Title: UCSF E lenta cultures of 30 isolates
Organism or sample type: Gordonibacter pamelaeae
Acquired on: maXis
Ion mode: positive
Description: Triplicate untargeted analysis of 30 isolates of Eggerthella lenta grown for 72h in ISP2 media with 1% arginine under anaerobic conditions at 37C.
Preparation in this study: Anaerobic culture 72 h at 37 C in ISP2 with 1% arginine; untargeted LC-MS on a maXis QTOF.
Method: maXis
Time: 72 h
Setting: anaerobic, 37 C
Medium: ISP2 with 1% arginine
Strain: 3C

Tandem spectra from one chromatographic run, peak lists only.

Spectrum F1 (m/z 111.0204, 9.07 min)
78.9985 = 33
79.9948 = 7
83.9970 = 16
84.9941 = 3
88.0042 = 100
89.0021 = 14
93.9996 = 8
97.0096 = 99
98.0068 = 22
100.0132 = 14
101.0099 = 9
106.0149 = 29
107.0140 = 5
107.1438 = 4

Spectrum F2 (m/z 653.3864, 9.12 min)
97.0637 = 6
109.1063 = 6
123.0414 = 12
135.0791 = 6
137.0550 = 8
153.0906 = 8
165.0500 = 5
181.0847 = 8
197.0784 = 10
211.1038 = 6
237.1026 = 5
337.1604 = 5
651.2900 = 6
653.3884 = 100

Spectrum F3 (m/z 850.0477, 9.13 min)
83.0522 = 6
113.0600 = 6
123.0406 = 10
181.0864 = 6
205.0822 = 6
227.9239 = 9
237.1079 = 8
245.9413 = 11
248.9184 = 8
256.1203 = 6
675.9823 = 19
808.0005 = 100
809.0007 = 12
847.4172 = 6

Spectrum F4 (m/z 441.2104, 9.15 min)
95.0492 = 39
123.0401 = 100
123.1183 = 38
137.0562 = 57
150.1033 = 33
179.1042 = 63
193.0855 = 88
197.0801 = 71
209.0806 = 45
283.1135 = 42
293.1564 = 39
367.1653 = 38
439.2093 = 94
441.2123 = 94

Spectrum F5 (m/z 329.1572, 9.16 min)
83.0104 = 58
86.0745 = 59
95.0466 = 73
99.0444 = 56
101.0587 = 59
111.0798 = 55
123.0423 = 65
123.0803 = 76
181.0831 = 59
183.0625 = 59
195.0985 = 68
197.0799 = 100
255.1233 = 98
327.1415 = 60

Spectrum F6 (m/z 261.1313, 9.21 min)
77.0378 = 8
99.0807 = 7
105.0715 = 8
109.0988 = 10
154.0590 = 9
168.0380 = 5
168.9587 = 4
169.0845 = 6
176.0738 = 7
201.1074 = 7
202.8703 = 6
205.0932 = 8
246.1103 = 3
261.1332 = 100

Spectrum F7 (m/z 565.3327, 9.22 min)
85.0705 = 6
97.0635 = 14
99.0792 = 7
137.0589 = 13
168.0395 = 8
281.2986 = 8
282.2831 = 10
310.3112 = 14
325.1609 = 6
337.1712 = 7
367.1787 = 8
563.2607 = 15
563.3718 = 7
565.3351 = 100

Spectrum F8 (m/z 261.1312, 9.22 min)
98.0601 = 9
99.0784 = 10
101.0585 = 8
103.0558 = 8
109.0641 = 9
123.0813 = 12
124.0862 = 8
125.0650 = 8
128.0601 = 8
143.0052 = 9
155.1074 = 10
230.8743 = 9
237.9991 = 9
261.1324 = 100

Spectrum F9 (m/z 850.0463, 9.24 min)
123.0435 = 9
124.0465 = 7
137.0585 = 13
155.1083 = 6
181.0864 = 6
194.0882 = 7
227.9270 = 16
379.1735 = 6
417.2146 = 6
471.2236 = 6
675.9885 = 14
808.0004 = 100
809.0031 = 30
850.0501 = 8

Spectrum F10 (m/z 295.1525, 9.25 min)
111.0838 = 28
121.0615 = 37
123.0394 = 39
123.0828 = 28
137.0909 = 25
165.0835 = 25
179.0694 = 42
181.0857 = 71
207.1144 = 27
221.1116 = 27
279.1634 = 35
293.1404 = 59
293.1687 = 72
295.1528 = 100

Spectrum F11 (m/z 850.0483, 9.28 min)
181.0826 = 6
197.0779 = 7
227.9288 = 11
228.9109 = 9
237.9460 = 6
245.9402 = 13
255.1209 = 8
415.1898 = 7
543.9549 = 6
563.9733 = 9
675.9786 = 15
808.0015 = 100
809.0064 = 19
850.0416 = 13

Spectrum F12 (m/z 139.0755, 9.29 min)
79.0619 = 7
97.0661 = 17
98.0998 = 16
110.0718 = 5
111.0811 = 12
116.9694 = 8
139.0740 = 100

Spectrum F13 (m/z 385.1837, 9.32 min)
95.0868 = 42
97.0630 = 64
113.0582 = 53
115.0782 = 54
123.0441 = 65
137.0591 = 38
139.0743 = 64
155.1055 = 41
181.0873 = 38
207.0354 = 39
255.1237 = 67
383.1626 = 51
383.2861 = 48
385.1811 = 100

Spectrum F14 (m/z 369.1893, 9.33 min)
95.0859 = 25
121.1006 = 27
123.0444 = 39
137.0594 = 36
163.0710 = 28
163.1142 = 24
183.0592 = 29
209.0771 = 23
237.1093 = 49
255.1244 = 31
293.1368 = 26
367.1700 = 33
367.2156 = 45
369.1916 = 100

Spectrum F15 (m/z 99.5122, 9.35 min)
78.9982 = 10
81.0715 = 31
83.0883 = 59
83.9935 = 10
84.9933 = 31
88.0072 = 59
88.9999 = 38
97.0074 = 100

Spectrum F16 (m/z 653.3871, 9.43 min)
99.0429 = 6
113.0610 = 5
121.0604 = 6
121.1000 = 7
123.0422 = 8
123.0794 = 6
137.0970 = 6
173.0518 = 6
191.1042 = 5
217.1044 = 7
237.1105 = 6
651.3427 = 5
651.3773 = 5
653.3862 = 100

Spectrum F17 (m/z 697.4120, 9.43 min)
97.0626 = 5
113.0614 = 6
115.0755 = 7
123.0406 = 12
123.0838 = 6
125.1328 = 6
183.0644 = 6
207.0979 = 6
209.0796 = 5
211.0907 = 6
267.1169 = 7
311.2953 = 13
429.3029 = 7
697.4139 = 100

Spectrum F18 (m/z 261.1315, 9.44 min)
85.0640 = 4
95.0844 = 3
115.0743 = 4
129.0892 = 5
145.1119 = 5
146.0287 = 5
151.1116 = 5
153.0517 = 5
165.0761 = 4
168.9626 = 6
177.9950 = 4
183.1122 = 5
234.8980 = 4
261.1320 = 100

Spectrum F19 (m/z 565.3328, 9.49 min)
97.0669 = 6
97.1001 = 6
99.0471 = 6
101.0598 = 13
109.1029 = 7
123.0412 = 6
123.0801 = 15
123.1198 = 6
136.0551 = 5
309.1630 = 6
310.3123 = 9
563.2724 = 10
563.3012 = 7
565.3328 = 100

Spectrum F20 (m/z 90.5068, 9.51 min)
79.0012 = 20
79.9926 = 7
83.9959 = 35
88.0027 = 100
88.9983 = 20

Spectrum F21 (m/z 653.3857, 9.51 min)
109.1029 = 8
123.0813 = 7
140.0451 = 5
147.1166 = 6
169.0873 = 5
179.1053 = 6
181.0794 = 6
195.0977 = 7
235.1316 = 6
255.1127 = 9
311.1455 = 5
329.1563 = 9
651.3170 = 5
653.3888 = 100

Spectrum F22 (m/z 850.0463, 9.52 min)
123.0413 = 9
125.0228 = 5
197.0751 = 6
211.0958 = 6
227.9237 = 7
244.9278 = 5
245.9335 = 9
299.9263 = 5
675.9765 = 13
807.9351 = 6
808.0019 = 100
809.0004 = 18
847.3677 = 6
850.0452 = 8

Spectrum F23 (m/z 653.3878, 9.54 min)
97.0651 = 7
123.0424 = 7
123.0786 = 5
125.0563 = 4
135.1156 = 5
137.0974 = 5
221.1145 = 4
253.1054 = 5
295.1446 = 4
329.1564 = 8
367.1792 = 7
381.1905 = 4
651.3110 = 4
653.3865 = 100

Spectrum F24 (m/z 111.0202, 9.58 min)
78.9992 = 35
79.9975 = 5
83.9973 = 5
88.0047 = 86
89.0018 = 8
93.0008 = 5
97.0098 = 100
98.0020 = 15
98.9967 = 6
100.0146 = 11
101.0101 = 9
106.0147 = 21
107.0122 = 9
109.0183 = 8

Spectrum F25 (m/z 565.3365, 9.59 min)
83.0848 = 7
97.0644 = 10
101.0587 = 13
107.0835 = 7
121.0615 = 7
123.0831 = 7
139.1135 = 6
209.0778 = 9
253.1078 = 6
281.2948 = 7
310.3100 = 13
524.4108 = 8
563.2775 = 10
565.3380 = 100

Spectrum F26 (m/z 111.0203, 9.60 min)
78.9998 = 27
79.9967 = 15
83.9970 = 14
84.0807 = 4
88.0043 = 100
89.0035 = 22
97.0099 = 90
98.0053 = 30
100.0130 = 17
101.0122 = 11
105.0470 = 6
106.0146 = 47
109.0204 = 13
111.0219 = 6

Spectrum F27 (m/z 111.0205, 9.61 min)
78.9989 = 42
79.9958 = 6
83.9961 = 8
88.0042 = 98
89.0029 = 35
93.0010 = 4
93.9991 = 7
97.0095 = 100
98.0069 = 39
100.0119 = 4
101.0118 = 8
106.0134 = 23
107.0124 = 14
109.0191 = 25

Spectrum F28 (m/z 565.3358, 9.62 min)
95.0839 = 8
97.0647 = 10
99.0414 = 6
113.0628 = 9
123.0764 = 7
123.1168 = 8
198.1965 = 7
281.1319 = 6
281.2927 = 7
282.2831 = 6
307.1507 = 9
310.3094 = 6
563.2621 = 9
565.3367 = 100

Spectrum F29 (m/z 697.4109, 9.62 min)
97.0654 = 8
105.0013 = 8
123.0413 = 10
123.0806 = 6
123.1189 = 8
181.0855 = 7
193.0825 = 8
221.0790 = 7
239.0940 = 7
295.1465 = 7
311.2925 = 12
312.2960 = 6
407.2425 = 6
697.4148 = 100

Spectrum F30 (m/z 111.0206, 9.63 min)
78.9998 = 42
79.9966 = 12
83.9969 = 11
84.9938 = 6
88.0036 = 100
89.0018 = 20
93.0024 = 10
97.0097 = 96
98.0052 = 21
100.0178 = 11
101.0106 = 7
106.0151 = 28
107.0148 = 6
109.0194 = 8

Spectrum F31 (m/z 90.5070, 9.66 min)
78.9987 = 63
84.9468 = 13
88.0030 = 100
88.0652 = 12
88.9998 = 30

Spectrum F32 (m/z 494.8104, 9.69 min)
97.0650 = 54
109.0687 = 52
115.0749 = 63
119.0868 = 67
121.1035 = 71
123.0418 = 100
123.0796 = 86
207.1388 = 52
209.0722 = 77
279.1096 = 56
307.1537 = 56
363.7913 = 56
489.8040 = 67
493.2361 = 78

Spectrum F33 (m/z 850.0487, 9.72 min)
123.0407 = 11
194.0033 = 5
197.0779 = 7
209.0795 = 11
227.9264 = 10
228.9098 = 7
245.9344 = 7
250.9118 = 5
253.1087 = 8
299.9317 = 7
563.9706 = 5
675.9758 = 6
808.0013 = 100
809.0029 = 6

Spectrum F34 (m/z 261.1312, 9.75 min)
83.0895 = 5
97.0633 = 4
106.9809 = 5
115.9613 = 4
124.0484 = 5
133.0667 = 6
140.0763 = 5
145.1071 = 5
147.1195 = 5
175.0019 = 5
194.0107 = 4
231.9062 = 6
249.8898 = 4
261.1293 = 100

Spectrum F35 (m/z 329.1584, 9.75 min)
95.0846 = 17
113.0600 = 20
119.0870 = 16
123.0393 = 25
123.0800 = 26
125.0211 = 18
125.0956 = 17
137.0582 = 22
160.9919 = 20
183.1014 = 17
197.0780 = 23
263.8964 = 33
327.1656 = 26
329.1605 = 100

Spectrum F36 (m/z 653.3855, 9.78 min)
95.0493 = 7
99.0438 = 5
121.0995 = 5
123.0821 = 5
138.0649 = 6
161.0956 = 5
164.0805 = 6
191.0057 = 6
293.1421 = 6
313.1668 = 6
339.1440 = 7
651.3295 = 7
651.3867 = 7
653.3876 = 100

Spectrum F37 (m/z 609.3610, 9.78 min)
95.0852 = 4
97.0656 = 11
99.0436 = 4
111.1144 = 4
123.0424 = 6
123.0792 = 5
169.0830 = 6
235.1070 = 5
255.1190 = 8
282.2918 = 4
329.1595 = 5
606.3018 = 5
607.3086 = 6
609.3624 = 100

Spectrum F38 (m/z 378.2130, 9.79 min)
97.0645 = 79
99.0780 = 51
107.0815 = 37
109.1045 = 39
115.0777 = 50
123.0815 = 100
131.0741 = 63
162.1012 = 47
175.1094 = 38
193.0923 = 39
205.0861 = 40
263.1279 = 47
307.2755 = 44
319.1523 = 40

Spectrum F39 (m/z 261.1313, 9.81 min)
79.0571 = 6
100.9414 = 5
113.0618 = 5
117.0900 = 5
123.0756 = 5
127.0771 = 6
183.1032 = 5
196.9846 = 5
203.1494 = 6
236.0420 = 6
238.8876 = 5
239.0763 = 6
259.1426 = 6
261.1321 = 100

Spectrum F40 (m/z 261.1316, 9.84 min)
83.0828 = 8
85.0258 = 7
101.0596 = 9
125.0585 = 10
126.0646 = 6
167.0980 = 6
171.1007 = 6
174.9906 = 13
183.1005 = 6
213.1131 = 6
218.1579 = 8
234.0511 = 6
238.8866 = 7
261.1313 = 100

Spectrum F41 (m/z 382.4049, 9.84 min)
97.0647 = 20
109.0995 = 10
123.0442 = 13
123.1182 = 7
125.1277 = 6
135.1176 = 7
137.0573 = 7
141.0956 = 8
151.0734 = 9
193.0826 = 12
197.0760 = 8
237.1075 = 9
255.1220 = 6
382.4033 = 100

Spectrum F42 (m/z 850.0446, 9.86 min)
121.0640 = 4
123.0797 = 5
155.9799 = 4
227.9276 = 7
229.9189 = 3
235.1253 = 4
237.1090 = 4
299.9343 = 4
583.9810 = 4
675.9785 = 15
808.0029 = 100
808.9996 = 9
846.4173 = 4
850.0434 = 14

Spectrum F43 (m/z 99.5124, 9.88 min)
83.0869 = 37
84.9917 = 28
88.0033 = 100
89.0021 = 20
97.0055 = 12
98.0064 = 48

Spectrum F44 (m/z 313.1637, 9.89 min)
83.0847 = 39
97.0670 = 21
109.1020 = 42
113.0611 = 19
123.0816 = 26
123.1167 = 30
125.0923 = 26
149.0956 = 24
181.0867 = 33
193.1215 = 24
195.0989 = 27
255.2358 = 21
311.1506 = 18
313.1613 = 100

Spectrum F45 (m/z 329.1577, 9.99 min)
97.0638 = 28
113.0612 = 29
123.0805 = 30
126.0540 = 20
137.0551 = 37
165.1644 = 22
183.0597 = 34
197.0752 = 32
237.1116 = 32
245.8825 = 23
255.1231 = 33
327.1384 = 31
327.2002 = 21
329.1601 = 100

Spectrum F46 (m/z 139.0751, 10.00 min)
79.0535 = 7
83.0576 = 10
85.0280 = 10
95.0882 = 14
96.0538 = 10
98.0597 = 9
98.9578 = 10
110.0560 = 6
115.9636 = 8
116.9729 = 18
117.9570 = 7
121.0863 = 19
121.0999 = 14
139.0777 = 100

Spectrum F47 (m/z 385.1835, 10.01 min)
121.0642 = 36
123.0414 = 100
123.0787 = 23
137.0565 = 94
141.0897 = 22
169.0472 = 22
179.0784 = 18
183.0628 = 32
197.0820 = 23
225.0428 = 19
255.1178 = 58
383.1674 = 58
383.2111 = 28
383.2847 = 26

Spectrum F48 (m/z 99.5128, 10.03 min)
78.9973 = 78
83.0867 = 10
84.0425 = 17
84.9883 = 23
88.0042 = 100
89.0100 = 20
97.0088 = 88
98.0021 = 20

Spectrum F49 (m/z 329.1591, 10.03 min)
123.0425 = 36
125.0191 = 28
137.0600 = 43
137.0965 = 21
165.0102 = 18
165.1139 = 30
167.0325 = 14
183.0681 = 33
197.0787 = 52
207.1223 = 16
233.1614 = 31
255.1151 = 13
327.1605 = 17
329.1560 = 100
